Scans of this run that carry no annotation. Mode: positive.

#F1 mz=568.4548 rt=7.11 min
134.0854/0.10
145.0468/0.17
311.2957/0.30
312.2939/0.17
368.3528/0.55
369.3530/0.15
379.2917/0.10
394.3694/0.14
565.3652/0.10
568.4590/1.00

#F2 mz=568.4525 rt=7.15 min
123.1177/0.14
210.1180/0.05
311.2963/0.42
312.2982/0.11
313.3332/0.06
368.3549/0.53
369.3578/0.14
394.3757/0.05
465.3575/0.06
568.4601/1.00

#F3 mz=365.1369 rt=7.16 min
153.0698/0.21
207.0663/0.18
242.2000/0.12
266.1842/0.17
316.1809/0.12
344.1758/0.13
350.2355/0.11
363.2571/0.12
363.2836/0.11
365.1386/1.00

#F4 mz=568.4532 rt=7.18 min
135.0350/0.26
215.1339/0.37
311.2955/0.67
368.3556/0.65
369.3636/0.71
370.3588/0.27
372.2276/0.46
394.3790/0.35
491.2872/0.33
568.4592/1.00

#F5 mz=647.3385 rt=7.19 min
308.2005/0.06
439.3597/0.11
457.3559/0.06
517.1729/0.06
527.3951/0.21
528.4003/0.06
567.3921/0.07
644.8744/0.06
645.4808/0.05
647.3452/1.00

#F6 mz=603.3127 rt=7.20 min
247.1714/0.03
309.1659/0.04
380.3109/0.03
457.2940/0.03
483.3657/0.06
484.3720/0.09
499.3676/0.04
523.3511/0.07
567.4069/0.03
603.3192/1.00

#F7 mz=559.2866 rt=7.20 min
157.0746/0.04
221.0823/0.05
223.0082/0.04
266.1092/0.04
376.2299/0.04
439.3450/0.07
479.4052/0.05
480.3992/0.04
557.3434/0.05
559.2925/1.00

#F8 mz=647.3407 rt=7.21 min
172.0619/0.05
221.1297/0.04
269.1063/0.04
269.2566/0.05
293.1897/0.05
365.2621/0.05
439.3312/0.04
527.3956/0.17
528.3970/0.07
647.3433/1.00

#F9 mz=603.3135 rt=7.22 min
155.1535/0.04
265.1028/0.05
313.2682/0.04
340.1193/0.05
383.3043/0.04
483.3684/0.11
524.3568/0.05
601.2252/0.05
601.4333/0.05
603.3156/1.00

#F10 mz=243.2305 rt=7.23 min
83.0446/0.54
95.0849/1.00
97.1034/0.94
144.1151/0.43
187.1675/0.57
205.1730/0.83
206.2013/0.74
223.2103/0.49
225.1873/0.46
241.2210/0.49

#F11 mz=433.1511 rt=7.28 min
95.0904/0.18
133.0904/0.16
157.1213/0.26
173.0893/0.17
273.2635/0.19
312.1973/0.26
313.2115/0.18
352.1779/0.17
399.2563/0.19
433.1524/1.00

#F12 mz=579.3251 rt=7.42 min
180.9892/0.75
216.9932/0.64
235.0005/0.82
262.9670/0.39
262.9965/1.00
337.1074/0.40
375.1235/0.34
505.2631/0.61
523.2612/0.44
579.3279/0.77

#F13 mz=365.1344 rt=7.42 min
89.0626/0.29
137.1326/0.20
151.0998/0.24
183.0009/0.22
189.0031/0.20
250.1043/0.20
347.3206/0.20
349.3188/0.24
363.2516/0.21
365.1359/1.00

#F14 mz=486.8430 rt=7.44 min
85.1041/0.48
111.1158/0.45
133.0860/1.00
141.1665/0.52
177.1098/0.66
299.2552/0.61
373.7218/0.46
481.2625/0.52
485.2538/0.70
486.8412/0.50

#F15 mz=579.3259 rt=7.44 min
180.9903/1.00
216.9888/0.83
234.9941/0.28
236.0031/0.35
262.9958/0.64
393.1268/0.29
449.1871/0.33
505.2598/0.55
506.2583/0.30
579.3290/0.48

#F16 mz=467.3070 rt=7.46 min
97.1011/0.17
114.1401/0.20
117.0972/0.20
166.0977/0.23
300.3135/0.17
351.2049/0.28
351.6995/0.18
352.2002/0.23
456.8239/0.17
467.3069/1.00

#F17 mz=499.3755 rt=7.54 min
143.0646/0.31
175.1571/0.28
177.1185/0.31
203.1853/0.37
213.9940/0.30
227.1392/0.32
245.2267/0.30
497.2766/1.00
497.8347/0.32
499.3703/0.50

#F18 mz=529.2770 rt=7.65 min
88.0784/0.22
117.0888/0.17
147.0825/0.14
233.1151/0.13
272.1524/0.13
311.2590/0.17
354.2970/0.14
449.3840/0.16
450.4044/0.16
529.2758/1.00

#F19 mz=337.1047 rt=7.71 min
188.9997/0.11
210.1055/0.10
241.2174/0.11
254.0082/0.08
278.1943/0.14
318.3077/0.09
321.2814/0.10
335.1785/0.09
335.2469/0.20
337.1065/1.00

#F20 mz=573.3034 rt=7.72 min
142.9434/0.02
265.1022/0.03
283.0985/0.03
299.1590/0.03
351.2596/0.03
389.1703/0.03
453.3611/0.05
493.4066/0.03
494.4240/0.03
573.3042/1.00

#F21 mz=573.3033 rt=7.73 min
192.1169/0.03
253.2752/0.03
405.2925/0.03
453.3556/0.05
454.3540/0.03
469.3611/0.03
493.3497/0.04
493.4063/0.06
571.4413/0.03
573.3042/1.00

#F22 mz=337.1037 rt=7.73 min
85.0985/0.10
107.0847/0.09
153.1280/0.12
189.0104/0.09
313.9767/0.08
321.2631/0.09
321.3095/0.09
335.1783/0.08
335.2181/0.10
337.1040/1.00

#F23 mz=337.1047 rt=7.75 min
109.1074/0.09
171.0280/0.09
279.1076/0.08
280.1633/0.09
307.2655/0.16
319.9717/0.08
321.3172/0.12
335.1264/0.09
335.2228/0.13
337.1015/1.00

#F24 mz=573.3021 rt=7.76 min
82.0725/0.14
87.0439/0.15
133.0879/0.14
235.1681/0.14
283.1479/0.18
359.3479/0.14
453.3632/0.25
493.4039/0.21
559.4290/0.15
573.3034/1.00

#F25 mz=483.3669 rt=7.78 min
97.0991/0.16
154.0954/0.12
189.1116/0.28
205.0124/0.13
213.9326/0.12
225.1264/0.13
405.3713/0.12
472.2964/0.14
481.3534/0.16
483.3673/1.00

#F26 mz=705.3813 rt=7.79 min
123.0453/0.04
152.9702/0.05
184.0726/0.04
203.1319/0.03
230.0263/0.04
239.0874/0.04
256.1704/0.04
585.4317/0.13
604.4459/0.05
705.3801/1.00

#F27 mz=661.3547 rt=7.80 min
155.1309/0.03
204.0873/0.04
213.1677/0.04
350.1557/0.03
449.3215/0.06
541.4090/0.10
542.4105/0.07
646.0608/0.04
659.4440/0.05
661.3560/1.00

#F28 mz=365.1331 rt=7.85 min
99.1188/0.23
109.1010/0.26
135.0409/0.13
219.0513/0.24
265.0267/0.19
302.2834/0.19
304.2984/0.17
347.1796/0.16
349.3480/0.19
365.1318/1.00

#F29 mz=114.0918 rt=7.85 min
113.0150/0.13
114.0912/1.00

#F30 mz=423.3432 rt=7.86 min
95.0824/0.28
187.1501/0.27
189.1908/0.34
203.1942/0.29
205.1962/0.31
229.1842/0.26
296.2854/0.31
311.2192/0.30
403.3605/0.32
423.3435/1.00

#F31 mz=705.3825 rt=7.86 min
133.0856/0.07
143.1072/0.05
184.0723/0.09
239.0841/0.04
297.1395/0.04
365.1368/0.04
437.2613/0.04
585.4235/0.12
586.4413/0.05
705.3784/1.00

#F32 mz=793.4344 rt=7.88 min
173.1543/0.10
175.1314/0.21
184.0748/0.13
185.0799/0.08
267.1610/0.10
337.1067/0.14
673.4878/0.09
692.5026/0.13
790.4578/0.09
793.4312/1.00

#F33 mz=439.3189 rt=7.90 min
111.0508/0.16
282.7097/0.15
392.2956/0.11
399.3082/0.11
405.0673/0.15
421.1234/0.15
422.3134/0.11
436.1762/0.15
437.3707/0.13
439.3201/1.00

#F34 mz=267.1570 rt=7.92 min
86.0603/0.19
157.0866/0.14
182.9895/0.13
249.0339/0.11
249.1434/0.12
267.1537/1.00

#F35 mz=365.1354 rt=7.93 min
109.0994/0.18
161.1207/0.14
175.1313/0.16
189.1531/0.15
199.1453/0.15
241.0412/0.16
242.2113/0.16
255.2062/0.14
363.3693/0.18
365.1393/1.00

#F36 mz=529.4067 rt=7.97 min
119.0883/0.11
145.0990/0.13
204.1525/0.13
250.1506/0.18
291.0884/0.13
305.1405/0.12
350.3492/0.14
527.3228/0.21
527.4974/0.12
529.4086/1.00

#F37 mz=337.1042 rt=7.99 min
177.1583/0.05
235.2052/0.06
281.2716/0.04
300.7314/0.04
303.2960/0.07
313.0671/0.07
319.3031/0.05
320.4000/0.02
335.1818/0.13
337.1028/1.00

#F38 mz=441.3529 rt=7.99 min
169.0987/0.11
178.1537/0.12
179.1359/0.09
191.1851/0.10
223.1441/0.09
369.2577/0.11
425.3061/0.10
438.5038/0.12
439.4977/0.18
441.3537/1.00

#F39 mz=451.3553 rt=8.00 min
148.1106/0.28
169.0469/0.25
173.1325/0.25
175.1487/0.25
177.1239/0.26
203.1824/0.29
215.1726/0.28
219.1756/0.25
391.3336/0.30
451.3597/1.00

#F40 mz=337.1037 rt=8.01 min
109.0972/0.07
221.1376/0.10
273.2173/0.07
293.3297/0.06
296.3374/0.07
296.8861/0.11
335.1816/0.06
335.2144/0.07
335.2692/0.08
337.1038/1.00

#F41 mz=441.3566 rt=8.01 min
95.0826/0.21
140.1521/0.23
200.1769/0.27
205.2009/0.29
218.8543/0.24
248.8795/0.28
397.3326/0.21
438.5034/0.26
439.5196/0.24
441.3507/1.00

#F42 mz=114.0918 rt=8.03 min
113.0684/0.15
114.0920/1.00

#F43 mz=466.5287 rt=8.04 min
95.0787/0.07
193.1229/0.10
207.0306/0.08
271.0917/0.08
287.0387/0.09
297.2602/0.10
446.7325/0.09
449.3840/0.08
453.3441/0.09
466.5306/1.00

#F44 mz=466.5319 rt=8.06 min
97.0697/0.23
177.1317/0.21
209.1161/0.40
251.1529/0.21
344.1626/0.23
384.2118/0.23
393.3767/0.24
430.3187/0.23
451.3914/0.22
466.5311/1.00

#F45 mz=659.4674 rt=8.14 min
133.0873/0.11
221.1322/0.15
267.0613/0.11
313.2122/0.11
331.1911/0.14
425.2988/0.10
457.4081/0.10
657.4451/0.14
657.6999/0.11
659.4705/1.00

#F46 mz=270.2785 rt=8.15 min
135.1015/0.06
152.1539/0.08
165.0601/0.11
171.1040/0.05
210.1602/0.05
211.1053/0.06
228.1700/0.05
252.1801/0.10
253.2026/0.08
270.2789/1.00

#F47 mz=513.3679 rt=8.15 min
101.0949/0.24
115.1118/0.57
116.1140/0.24
117.0910/0.46
173.1525/1.00
175.1316/0.50
231.1990/0.24
233.1760/0.57
289.2341/0.27
371.2397/0.32

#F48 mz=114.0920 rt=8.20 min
114.0912/1.00
114.2614/0.17

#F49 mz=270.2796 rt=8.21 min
95.0826/0.21
234.8937/0.19
249.0366/0.14
251.8604/0.05
252.2652/0.17
253.2150/0.33
270.2798/1.00

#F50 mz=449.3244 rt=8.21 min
98.9704/0.24
125.0616/0.25
233.0781/0.21
281.1346/0.31
397.3405/0.19
430.3684/0.21
433.3710/0.23
447.2788/0.22
447.3089/0.21
449.3228/1.00

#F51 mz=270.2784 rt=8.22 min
128.0682/0.08
193.7544/0.10
253.1960/0.06
270.2805/1.00

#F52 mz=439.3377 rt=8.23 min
182.0798/0.20
200.0135/0.22
204.1752/0.23
223.0310/0.20
233.7871/0.23
245.2298/0.20
282.3112/0.25
337.2448/0.20
437.7995/0.20
439.3438/1.00

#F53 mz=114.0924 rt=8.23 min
94.0678/0.14
114.0919/1.00

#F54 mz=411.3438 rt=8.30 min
93.0741/0.10
109.0971/0.15
111.0843/0.10
115.0781/0.09
119.0838/0.08
257.1310/0.09
302.1905/0.08
373.3636/0.08
393.3412/0.09
411.3439/1.00

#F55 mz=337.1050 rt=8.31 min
139.1495/0.11
247.1011/0.16
266.1954/0.15
303.2019/0.12
317.9802/0.08
321.2021/0.14
331.8971/0.09
335.1826/0.12
335.3017/0.09
337.1026/1.00

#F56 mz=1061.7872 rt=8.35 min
115.1104/0.40
116.1142/0.25
159.1369/0.18
173.1553/1.00
231.1928/0.61
249.2070/0.33
289.2397/0.18
599.4177/0.18
909.6426/0.20
1061.7794/0.28

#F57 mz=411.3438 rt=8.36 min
124.0879/0.14
161.1000/0.13
161.1278/0.16
171.0082/0.14
215.1838/0.13
329.2753/0.13
336.7433/0.17
378.2737/0.15
396.4432/0.16
411.3437/1.00

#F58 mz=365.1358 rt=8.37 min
117.0712/0.21
151.0990/0.09
159.0415/0.05
175.1466/0.20
179.2075/0.23
321.2375/0.11
347.1871/0.10
349.1975/0.08
363.2315/0.17
365.1378/1.00

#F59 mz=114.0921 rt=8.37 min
114.0527/0.22
114.0906/1.00

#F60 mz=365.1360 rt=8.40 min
149.1350/0.14
320.1682/0.04
322.8641/0.04
332.6706/0.21
347.1580/0.16
347.2916/0.15
363.1904/0.12
363.2245/0.22
365.1336/1.00

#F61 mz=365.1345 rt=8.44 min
115.0804/0.14
129.0891/0.14
135.0807/0.15
139.0817/0.16
224.1062/0.18
270.2730/0.14
331.1871/0.14
336.1855/0.11
363.2250/0.23
365.1338/1.00

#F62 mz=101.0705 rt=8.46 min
101.0724/1.00

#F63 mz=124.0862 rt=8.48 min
124.0396/0.30
124.0618/0.05
124.0871/1.00
124.3326/0.07

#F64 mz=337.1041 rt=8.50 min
97.0642/0.12
203.0676/0.10
212.2068/0.06
262.2602/0.09
312.1315/0.06
321.3025/0.09
322.3252/0.07
335.1500/0.10
335.2448/0.07
337.1059/1.00

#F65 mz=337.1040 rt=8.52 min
198.0165/0.05
199.1053/0.04
205.1985/0.08
221.7960/0.04
230.8676/0.05
314.8815/0.05
321.3130/0.08
333.6820/0.05
335.1957/0.06
337.1038/1.00

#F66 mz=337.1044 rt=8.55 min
126.0660/0.02
232.0519/0.08
290.1685/0.05
321.2706/0.08
331.7055/0.09
335.1091/0.08
335.1529/0.08
335.1784/0.10
335.2386/0.09
337.1028/1.00

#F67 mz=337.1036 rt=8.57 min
206.0724/0.07
270.2505/0.08
335.1352/0.04
337.1066/1.00

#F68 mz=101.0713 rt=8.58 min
82.9357/0.20
87.3511/0.05
101.0724/1.00

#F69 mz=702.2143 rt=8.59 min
223.0629/0.46
266.9977/0.44
281.0515/0.66
285.0077/0.65
299.0656/0.75
355.0706/0.75
359.0332/0.58
360.0320/0.47
371.1043/1.00
446.1370/0.48

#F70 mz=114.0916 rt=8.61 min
114.0319/0.24
114.0553/0.12
114.0918/1.00

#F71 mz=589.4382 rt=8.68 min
115.1116/0.99
117.0904/0.75
135.1029/0.23
173.1534/1.00
175.1337/0.93
231.1922/0.24
233.1738/0.23
291.2286/0.22
349.2523/0.37
587.5516/0.23

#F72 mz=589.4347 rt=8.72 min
115.1127/1.00
117.0919/0.50
173.1575/0.71
174.1550/0.31
175.1316/0.55
233.1713/0.33
262.1792/0.34
291.2161/0.34
574.7247/0.30
587.5426/0.46

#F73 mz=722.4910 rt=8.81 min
327.0811/0.34
383.1380/0.41
439.2028/1.00
495.2640/0.75
496.2735/0.30
551.3272/0.46
607.3868/0.41
608.3957/0.43
663.4507/0.76
664.4563/0.66

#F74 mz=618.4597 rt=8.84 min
115.1118/1.00
116.1211/0.31
117.0885/0.86
135.0995/0.26
173.1531/0.89
174.1563/0.35
175.1342/0.87
231.1927/0.37
233.1741/0.79
291.2110/0.39

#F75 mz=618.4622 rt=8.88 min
102.0853/0.33
115.0752/0.46
115.1116/0.78
117.0903/1.00
173.1546/0.75
175.1350/0.46
231.1973/0.69
234.1774/0.35
291.2120/0.56
407.2994/0.33

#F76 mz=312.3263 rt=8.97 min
169.1093/0.12
228.0558/0.16
251.1565/0.15
253.1709/0.16
268.2600/0.15
270.2730/0.11
293.1513/0.13
296.1218/0.19
310.2548/0.18
312.3241/1.00

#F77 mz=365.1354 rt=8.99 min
91.0523/0.22
115.1103/0.09
119.0905/0.19
176.1051/0.14
187.1562/0.16
204.1242/0.12
217.1961/0.13
309.2349/0.13
363.2174/0.12
365.1370/1.00

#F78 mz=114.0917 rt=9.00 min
97.0679/0.12
114.0919/1.00

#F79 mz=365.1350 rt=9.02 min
111.1138/0.10
119.0862/0.10
149.0234/0.15
161.1308/0.10
187.1534/0.13
243.0977/0.09
269.2263/0.10
299.1900/0.10
347.3292/0.13
365.1337/1.00

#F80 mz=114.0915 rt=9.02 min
114.0296/0.15
114.0915/1.00

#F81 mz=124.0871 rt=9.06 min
107.0682/0.04
124.0868/1.00

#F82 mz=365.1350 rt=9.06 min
105.0685/0.11
107.0847/0.15
115.0739/0.09
133.1019/0.10
215.1784/0.11
229.1907/0.11
255.2281/0.15
279.1613/0.15
345.1721/0.14
365.1356/1.00

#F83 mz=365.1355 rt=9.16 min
220.9454/0.14
243.1171/0.17
265.0600/0.08
267.1684/0.18
363.1718/0.10
363.2094/0.19
365.1355/1.00

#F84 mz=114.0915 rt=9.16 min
113.0725/0.15
113.0895/0.18
114.0594/0.14
114.0916/1.00

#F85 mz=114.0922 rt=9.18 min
97.0659/0.11
114.0926/1.00

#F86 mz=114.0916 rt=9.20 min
114.0551/0.07
114.0920/1.00
114.1189/0.14

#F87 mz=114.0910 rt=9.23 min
114.0530/0.22
114.0916/1.00
114.1121/0.24

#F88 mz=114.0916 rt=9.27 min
113.0683/0.48
113.1043/0.25
114.0925/1.00

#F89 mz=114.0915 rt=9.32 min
96.0796/0.27
114.0934/1.00

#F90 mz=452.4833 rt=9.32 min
111.1180/0.14
117.9609/0.21
228.2301/0.10
228.2692/0.13
236.0888/0.12
249.1720/0.11
299.1209/0.14
322.6927/0.13
436.2678/0.17
452.4823/1.00

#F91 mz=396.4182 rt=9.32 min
171.0128/0.17
226.8933/0.24
228.2361/0.14
256.2614/0.35
271.2756/0.16
337.1073/0.16
351.2220/0.19
362.2804/0.14
372.1912/0.15
396.4192/1.00

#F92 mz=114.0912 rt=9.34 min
76.4462/0.06
96.0795/0.12
97.3722/0.12
114.0931/1.00

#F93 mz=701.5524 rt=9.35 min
100.0811/0.17
115.0750/0.16
151.0994/0.17
175.1200/0.16
226.9593/0.19
404.7267/0.16
447.2737/0.18
699.5084/0.21
699.5519/0.18
701.5505/1.00

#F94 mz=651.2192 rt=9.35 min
173.1471/0.25
227.1933/0.44
337.1058/1.00
338.0611/0.26
338.1120/0.29
339.1128/0.28
505.3280/0.28
647.8128/0.30
649.4757/0.32
649.5323/0.34

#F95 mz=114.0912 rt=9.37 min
87.3509/0.20
114.0931/1.00

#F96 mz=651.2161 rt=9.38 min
223.0728/0.23
233.1726/0.22
239.1648/0.19
253.0631/0.23
337.1045/1.00
338.1109/0.29
395.3783/0.22
639.6779/0.22
648.4481/0.22
648.5226/0.23

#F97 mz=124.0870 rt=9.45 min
122.9240/0.03
123.0904/0.23
124.0283/0.06
124.0635/0.09
124.0872/1.00
124.1569/0.07

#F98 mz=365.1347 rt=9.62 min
173.1679/0.05
224.1090/0.06
295.8577/0.07
298.2122/0.05
347.3251/0.07
363.2284/0.08
365.1366/1.00

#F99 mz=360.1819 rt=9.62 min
163.0743/1.00
163.1797/0.37
164.0730/0.19
279.1913/0.15
307.1858/0.17
358.1566/0.18
358.1829/0.28
358.2922/0.15
358.4053/0.09

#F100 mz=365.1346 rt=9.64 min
220.0580/0.05
243.1017/0.07
244.1084/0.06
267.1714/0.10
343.9965/0.06
347.3267/0.09
363.1145/0.05
363.1736/0.09
363.2360/0.06
365.1339/1.00

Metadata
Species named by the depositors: Homo sapiens
Instrument: maXis
Material: shirt swab
Method: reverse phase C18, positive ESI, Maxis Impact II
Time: Week 11
Title: Lululemon clothes study
Repository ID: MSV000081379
